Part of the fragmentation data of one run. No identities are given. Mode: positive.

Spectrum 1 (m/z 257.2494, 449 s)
(80.9487, 59) (81.0671, 69) (83.0826, 72) (85.1010, 64) (89.0556, 59) (97.0948, 77) (103.0779, 53) (110.1004, 51) (111.1181, 61) (123.8908, 48) (125.1354, 72) (126.0274, 51) (139.1498, 53) (149.1103, 88) (161.0867, 67) (162.1136, 53) (187.1724, 85) (187.8322, 99) (215.0901, 99) (229.9651, 56) (238.9286, 53) (239.1476, 61) (257.2507, 999)

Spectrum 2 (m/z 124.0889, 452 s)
(107.0566, 39) (124.0867, 999)

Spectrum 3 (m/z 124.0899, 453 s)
(83.0670, 44) (102.9553, 39) (116.9740, 37) (124.0881, 999)

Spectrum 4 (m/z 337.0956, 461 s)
(130.0838, 999) (195.1307, 896) (212.1099, 861) (227.0319, 861) (232.9680, 758) (255.8400, 930) (258.8602, 861) (270.1793, 551) (293.0446, 827) (331.2116, 586) (335.1460, 723)

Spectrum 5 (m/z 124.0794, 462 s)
(84.0581, 755) (115.9677, 682) (116.9707, 999)

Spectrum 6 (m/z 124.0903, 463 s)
(84.9606, 53) (116.9573, 71) (124.0870, 999)

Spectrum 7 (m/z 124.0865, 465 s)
(123.0551, 58) (123.0943, 126) (124.0377, 31) (124.0882, 999)

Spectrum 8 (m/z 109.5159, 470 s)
(88.0023, 578) (97.0099, 824) (106.0145, 999) (107.0104, 561)

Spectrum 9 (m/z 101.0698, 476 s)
(89.0014, 60) (97.0104, 110) (98.0088, 78) (101.0711, 999)

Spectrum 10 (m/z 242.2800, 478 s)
(132.9679, 45) (184.8888, 178) (210.8929, 64) (218.2056, 58) (242.2840, 999)

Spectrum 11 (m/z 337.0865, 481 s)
(80.9457, 375) (89.0592, 281) (184.8898, 281) (242.8519, 250) (251.1295, 266) (279.2724, 328) (300.8086, 297) (308.9031, 999) (315.3632, 422) (335.2603, 297)

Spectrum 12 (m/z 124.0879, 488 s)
(98.0561, 25) (107.0328, 29) (124.0874, 999)

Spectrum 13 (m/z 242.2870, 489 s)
(85.1042, 48) (139.1077, 40) (158.0718, 34) (184.8918, 54) (228.7624, 32) (242.2848, 999)

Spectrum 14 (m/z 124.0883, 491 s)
(107.0577, 21) (108.0497, 16) (116.9629, 12) (124.0863, 999)

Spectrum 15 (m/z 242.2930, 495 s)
(85.1015, 973) (147.0774, 578) (162.0547, 552) (162.9065, 999) (173.0799, 605) (176.9473, 710) (185.1553, 605)

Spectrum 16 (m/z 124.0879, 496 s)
(83.0560, 44) (84.0450, 17) (101.9483, 21) (116.9706, 26) (124.0866, 999)

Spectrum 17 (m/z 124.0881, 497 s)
(107.0566, 19) (116.9730, 13) (124.0867, 999)

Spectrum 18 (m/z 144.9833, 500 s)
(102.0640, 58) (117.9808, 52) (121.9663, 999) (124.1467, 36) (131.9620, 111) (144.9798, 296)

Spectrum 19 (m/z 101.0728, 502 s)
(88.9931, 36) (98.0066, 86) (99.0074, 50) (101.0713, 999)

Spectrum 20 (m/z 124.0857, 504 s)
(83.0602, 23) (115.9611, 9) (116.9684, 19) (124.0869, 999)

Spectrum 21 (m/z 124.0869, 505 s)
(83.0619, 10) (84.0530, 11) (115.9663, 9) (124.0868, 999)

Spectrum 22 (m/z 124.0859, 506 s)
(83.0596, 19) (84.0461, 12) (115.9616, 15) (124.0866, 999)

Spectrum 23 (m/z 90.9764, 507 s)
(88.0022, 999)

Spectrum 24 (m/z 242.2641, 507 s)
(79.0544, 358) (85.0987, 522) (125.0753, 402) (132.9728, 372) (142.1353, 343) (160.0891, 372) (184.8885, 999) (184.9801, 238) (202.8977, 387) (210.8848, 358)

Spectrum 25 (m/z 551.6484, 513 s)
(95.0865, 400) (107.0295, 619) (132.0937, 400) (151.1156, 480) (171.1069, 460) (179.1763, 400) (188.9314, 400) (190.9053, 619) (191.9186, 619) (206.9175, 460) (225.0859, 500) (259.1655, 520) (282.2783, 999) (283.2700, 380) (298.3478, 899) (299.3145, 660) (300.3109, 440) (302.9023, 480) (364.2706, 440) (384.9728, 639) (385.7129, 619) (400.0422, 400) (422.3470, 420) (422.9625, 460) (446.7141, 500) (461.2623, 440) (486.5520, 440) (525.6177, 579) (548.4479, 480) (549.3453, 720)

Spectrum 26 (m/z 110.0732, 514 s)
(78.9998, 123) (80.0512, 69) (87.9883, 90) (88.0023, 406) (97.0100, 999) (98.0150, 69) (106.0148, 919) (107.0127, 69) (107.0265, 109) (110.0720, 256)

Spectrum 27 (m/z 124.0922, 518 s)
(83.0509, 512) (95.9442, 845) (107.0619, 999)

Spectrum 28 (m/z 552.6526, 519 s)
(125.1334, 25) (184.8717, 27) (190.9022, 30) (191.9033, 23) (298.3471, 48) (342.9930, 29) (370.0171, 24) (370.8496, 20) (413.0065, 22) (471.7056, 21) (487.3444, 25) (500.4868, 41) (514.0341, 25) (535.5345, 20) (545.4961, 21) (550.2338, 28) (550.3002, 27) (550.4185, 24) (550.6302, 999)

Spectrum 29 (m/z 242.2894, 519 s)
(184.8904, 60) (185.1093, 83) (224.2075, 74) (242.2878, 999)

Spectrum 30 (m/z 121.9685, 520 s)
(98.9433, 999)

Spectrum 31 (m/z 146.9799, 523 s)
(107.0609, 40) (119.0631, 38) (121.9718, 52) (122.9602, 38) (123.9637, 999) (124.9647, 42) (125.9674, 38) (133.9578, 106) (146.9782, 104)

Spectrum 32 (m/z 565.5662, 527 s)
(82.9468, 63) (140.0643, 75) (141.0651, 63) (184.8920, 90) (198.9547, 99) (226.9521, 111) (263.2283, 63) (264.2665, 63) (268.2489, 78) (281.2885, 63) (282.2766, 515) (282.8159, 66) (283.2856, 147) (284.2951, 111) (295.8644, 102) (299.3025, 60) (310.3099, 664) (325.1668, 60) (327.3379, 170) (328.3419, 96) (346.7838, 111) (352.8021, 170) (384.7467, 84) (395.2372, 60) (395.7556, 63) (401.7456, 72) (420.9315, 84) (437.7914, 96) (438.2480, 69) (447.3097, 75) (454.7831, 75) (468.3148, 75) (482.6674, 60) (562.4645, 66) (563.3764, 159) (565.5742, 999)

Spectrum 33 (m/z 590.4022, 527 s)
(93.0725, 48) (175.1309, 47) (184.8878, 48) (224.2260, 36) (226.1565, 31) (228.8182, 41) (233.1842, 41) (236.2391, 406) (237.2418, 57) (252.2663, 40) (253.2702, 43) (254.2526, 120) (264.2686, 999) (265.2673, 47) (267.1798, 85) (267.8379, 43) (282.2859, 149) (284.8105, 34) (364.3472, 48) (380.2455, 31) (397.7641, 51) (407.2554, 45) (438.2836, 36) (450.8451, 36) (451.0735, 34) (480.4522, 31) (546.5539, 59) (553.5231, 41) (558.5680, 43) (560.4612, 32) (568.2191, 31) (576.5755, 388) (587.4954, 57) (587.5450, 526) (588.5528, 485) (590.3990, 628)

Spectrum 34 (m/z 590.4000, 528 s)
(135.1196, 44) (204.0874, 74) (224.2430, 59) (236.2049, 46) (236.2388, 999) (237.2391, 110) (244.1705, 43) (244.8450, 38) (252.2677, 200) (254.2459, 63) (254.2626, 62) (254.9947, 52) (255.1111, 39) (264.2205, 62) (264.2689, 988) (265.2751, 77) (267.1765, 44) (282.2813, 251) (284.8125, 54) (312.3231, 83) (324.8589, 38) (347.7904, 64) (352.7958, 54) (384.7877, 54) (439.2845, 42) (546.5598, 48) (558.5632, 94) (576.5234, 120) (576.5709, 709) (577.0071, 42) (585.6940, 56) (587.4843, 60) (587.5472, 717) (588.4192, 42) (588.5521, 432) (590.3987, 503)

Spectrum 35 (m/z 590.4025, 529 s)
(82.0662, 29) (107.9644, 25) (170.0265, 24) (184.8949, 29) (222.9831, 25) (236.2397, 341) (237.2376, 54) (252.2664, 76) (254.1954, 36) (254.2589, 26) (264.2244, 31) (264.2680, 999) (265.2736, 119) (273.1815, 26) (282.1902, 49) (282.2776, 80) (320.8681, 25) (340.3548, 41) (344.1552, 23) (388.8513, 31) (451.2582, 30) (483.0887, 29) (509.7088, 32) (527.4698, 26) (544.6526, 38) (558.5619, 54) (575.5901, 28) (576.4054, 23) (576.5078, 59) (576.5762, 677) (577.5920, 28) (585.8444, 28) (587.0464, 30) (587.5485, 697) (588.5515, 351) (590.4014, 753)

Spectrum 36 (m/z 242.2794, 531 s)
(79.0962, 56) (85.1005, 191) (107.9671, 61) (160.0036, 52) (184.8877, 86) (195.0993, 44) (242.2818, 999)

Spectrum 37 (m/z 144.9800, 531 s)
(104.0467, 37) (121.9653, 999) (122.9682, 22) (123.9667, 43) (131.9614, 109) (144.9814, 264)

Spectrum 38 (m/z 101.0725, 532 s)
(88.9916, 64) (101.0697, 999)

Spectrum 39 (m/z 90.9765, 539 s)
(88.0050, 999)

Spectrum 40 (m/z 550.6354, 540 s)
(80.9497, 15) (90.9749, 17) (93.0646, 11) (137.1327, 17) (190.9055, 31) (216.9194, 32) (218.9225, 18) (278.9112, 11) (283.7357, 26) (290.9647, 14) (295.8914, 13) (298.3476, 118) (299.3503, 32) (309.1979, 15) (316.9643, 17) (343.7779, 17) (350.8143, 12) (377.3871, 11) (384.7332, 32) (399.3021, 19) (403.1013, 11) (421.7961, 16) (422.9223, 15) (447.2260, 19) (454.8200, 13) (475.9899, 12) (487.7396, 15) (498.5566, 16) (499.2257, 17) (510.1960, 12) (532.2631, 11) (533.0840, 13) (547.3973, 15) (548.5500, 11) (548.6122, 17) (550.6287, 999)

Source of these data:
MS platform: impact
Study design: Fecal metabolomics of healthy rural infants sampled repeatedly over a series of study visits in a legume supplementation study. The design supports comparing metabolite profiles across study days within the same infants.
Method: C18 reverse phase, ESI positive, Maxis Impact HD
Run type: blank
Study: Malawi Legume Study
